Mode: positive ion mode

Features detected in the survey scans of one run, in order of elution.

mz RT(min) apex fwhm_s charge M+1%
124.960 9.72 6.1e0 8 - -
208.937 9.73 4.1e0 3 - -
142.966 9.74 7.6e0 3 - -
153.981 9.75 7.4e0 6 - -
112.966 9.77 1.3e1 7 - -
143.044 9.77 6.1e0 8 - -
125.962 9.77 4.1e0 5 - -
101.012 9.78 6.1e0 4 - -
165.987 9.78 8.5e0 3 - -
101.507 9.78 8.1e0 5 - -
111.986 9.79 2.1e1 8 - -
114.975 9.79 8.6e0 3 - -
158.002 9.80 1.8e1 7 - -
144.984 9.80 9.1e0 5 - -
115.966 9.81 2.2e1 10 - -
275.196 9.81 7.1e0 4 - -
184.986 9.82 2.5e1 9 - -
241.882 9.82 2.1e1 3 - -
154.993 9.83 1.9e1 8 - -
113.013 9.83 1.2e1 11 - -
139.990 9.84 2.4e1 8 - -
130.008 9.84 9.1e0 3 - -
199.988 9.84 8.1e0 3 - -
213.886 9.85 6.5e0 2 - -
166.986 9.85 3.0e0 5 - -
114.971 9.86 8.9e0 9 - -
102.507 9.86 3.0e0 4 - -
113.018 9.87 1.1e1 7 - -
126.960 9.87 6.3e0 6 - -
113.091 9.89 3.0e0 5 - -
102.014 9.91 7.1e0 3 - -
101.011 9.91 4.1e0 5 - -
111.523 9.93 2.1e1 6 - -
109.520 9.93 3.0e0 4 - -
119.089 9.94 3.0e0 5 - -
415.210 9.95 2.4e1 5 - -
126.964 9.95 8.1e0 6 - -
158.006 9.97 2.1e1 7 - -
153.989 9.97 1.2e1 3 - -
130.011 9.97 1.0e1 6 - -
446.260 9.99 1.4e1 6 - -
114.072 9.99 5.1e0 2 - -
199.998 10.00 7.1e0 3 - -
115.968 10.01 2.1e1 6 - -
102.020 10.01 7.1e0 6 - -
245.884 10.01 5.1e0 4 - -
176.978 10.01 4.1e0 5 - -
415.223 10.03 1.7e1 9 - -
116.967 10.03 6.1e0 3 - -
160.994 10.03 3.0e0 5 - -
140.997 10.04 1.2e1 6 - -
124.956 10.04 6.1e0 5 - -
113.519 10.04 3.0e0 3 - -
184.985 10.05 1.9e1 4 - -
182.180 10.05 3.0e0 5 - -
256.922 10.05 3.0e0 5 - -
111.520 10.05 2.2e1 7 - -
171.995 10.05 1.0e1 4 - -
111.985 10.06 2.4e1 5 - -
135.114 10.06 1.0e1 5 - -
199.988 10.06 7.3e0 5 - -
101.509 10.06 7.1e0 8 - -
275.208 10.06 3.0e0 5 - -
176.973 10.07 5.1e0 6 - -
111.120 10.08 4.1e0 5 - -
112.963 10.09 1.6e1 6 - -
113.018 10.10 1.5e1 2 - -
114.974 10.11 8.1e0 6 - -
149.959 10.11 6.1e0 6 - -
139.989 10.11 2.7e1 13 - -
241.881 10.11 2.0e1 7 - -
154.993 10.12 1.9e1 6 - -
140.993 10.12 1.1e1 6 - -
231.949 10.12 4.1e0 4 - -
391.295 10.12 3.0e0 4 - -
273.175 10.12 3.0e0 5 - -
102.503 10.13 4.1e0 4 - -
346.298 10.14 3.1e1 4 - -
102.015 10.14 6.7e0 5 - -
147.971 10.14 5.2e0 3 - -
137.964 10.14 4.2e0 3 - -
126.961 10.15 5.1e0 5 - -
337.242 10.16 2.4e1 6 - -
236.935 10.16 7.0e0 4 - -
153.123 10.16 3.0e0 4 - -
497.308 10.16 3.1e1 15 - -
143.962 10.16 2.2e1 13 - -
159.967 10.16 1.0e1 4 - -
121.097 10.16 3.0e0 4 - -
659.356 10.17 3.0e1 5 - -
354.273 10.17 2.7e1 5 - -
101.512 10.17 5.1e0 6 - -
135.118 10.18 1.1e1 7 - -
143.039 10.18 4.1e0 5 - -
694.405 10.19 4.1e1 7 - -
100.509 10.19 2.6e1 24 - -
149.027 10.19 4.1e0 4 - -
191.180 10.20 9.1e0 4 - -
109.018 10.20 5.1e0 5 - -
143.965 10.21 2.1e1 4 - -
700.351 10.21 1.4e1 7 - -
366.636 10.21 1.0e1 4 - -
110.522 10.21 6.1e0 8 - -
415.206 10.22 1.5e1 6 - -
616.295 10.22 3.0e0 5 - -
660.365 10.23 1.2e1 7 - -
569.232 10.23 6.4e0 6 - -
111.520 10.24 2.1e1 9 - -
261.218 10.24 1.4e1 6 - -
101.508 10.24 4.1e0 5 - -
367.150 10.25 2.7e1 6 - -
139.988 10.25 2.5e1 12 - -
144.989 10.25 6.5e0 3 - -
138.979 10.25 5.4e0 4 - -
102.128 10.25 5.1e0 4 - -
677.362 10.26 1.3e1 4 - -
130.011 10.26 1.2e1 3 - -
137.992 10.27 3.9e0 5 - -
153.018 10.27 3.0e0 4 - -
461.268 10.27 3.0e0 4 - -
111.121 10.27 3.0e0 3 - -
112.519 10.27 1.6e1 5 - -
149.957 10.27 4.1e0 5 - -
140.997 10.28 1.4e1 7 - -
101.076 10.28 5.1e0 4 - -
615.288 10.28 4.1e0 6 - -
165.983 10.29 9.1e0 5 - -
476.278 10.30 4.3e1 4 - -
731.296 10.30 1.5e1 3 - -
381.271 10.30 1.2e1 4 - -
147.972 10.30 8.1e0 3 - -
204.960 10.30 3.0e0 5 - -
569.242 10.30 3.0e0 5 - -
139.992 10.31 2.5e1 9 - -
165.989 10.31 1.1e1 3 - -
114.071 10.31 5.1e0 5 - -
102.008 10.31 4.9e0 6 - -
128.953 10.32 3.7e1 3 - -
199.992 10.32 6.1e0 3 - -
124.950 10.32 3.0e0 6 - -
694.391 10.33 2.9e1 3 - -
112.959 10.33 1.6e1 6 - -
367.646 10.33 1.2e1 5 - -
258.884 10.33 1.0e1 5 - -
125.969 10.33 6.1e0 6 - -
109.098 10.33 3.0e0 4 - -
158.006 10.33 1.9e1 9 - -
110.019 10.34 3.2e1 38 - -
573.234 10.34 5.1e0 3 - -
366.665 10.34 4.1e0 5 - -
293.216 10.34 4.1e0 5 - -
176.973 10.35 8.1e0 4 - -
159.963 10.36 1.5e1 8 - -
113.013 10.36 1.3e1 8 - -
275.892 10.36 5.1e0 4 - -
241.887 10.37 1.8e1 10 - -
130.002 10.37 5.6e0 4 - -
161.969 10.37 3.0e0 4 - -
519.329 10.38 4.3e1 13 - -
520.260 10.38 2.2e1 5 - -
337.237 10.38 1.5e1 5 - -
242.876 10.38 4.1e0 3 - -
236.948 10.38 6.1e0 2 - -
114.017 10.39 4.1e0 4 - -
473.221 10.39 3.0e0 3 - -
140.998 10.40 1.1e1 5 - -
169.981 10.41 1.7e1 9 - -
101.014 10.41 6.9e0 4 - -
141.957 10.42 3.5e1 7 - -
677.382 10.42 1.3e1 4 - -
394.105 10.42 3.0e0 7 - -
130.969 10.43 4.3e1 30 - -
143.961 10.43 2.1e1 6 - -
732.293 10.43 1.6e1 8 - -
368.651 10.44 1.0e1 3 - -
102.130 10.44 6.1e0 4 - -
102.095 10.44 4.1e0 10 - -
102.504 10.44 3.0e0 5 - -
261.221 10.45 3.6e1 11 - -
171.989 10.45 1.0e1 4 - -
282.916 10.45 6.1e0 3 - -
163.987 10.45 5.1e0 5 - -
111.979 10.46 1.7e1 6 - -
336.256 10.46 7.1e0 5 - -
731.294 10.47 4.3e1 6 - -
497.308 10.47 3.0e1 5 - -
660.365 10.47 1.2e1 10 - -
700.356 10.48 2.3e1 7 1 65
143.965 10.48 2.1e1 4 - -
569.218 10.49 1.0e1 5 - -
101.009 10.49 7.1e0 2 - -
111.519 10.49 2.2e1 21 - -
100.013 10.49 1.1e1 13 - -
101.509 10.49 7.1e0 3 - -
130.014 10.50 8.1e0 6 - -
367.148 10.51 4.1e1 5 - -
159.965 10.52 1.5e1 7 - -
141.961 10.53 4.1e1 5 - -
659.369 10.53 2.8e1 6 - -
571.245 10.53 1.0e1 5 - -
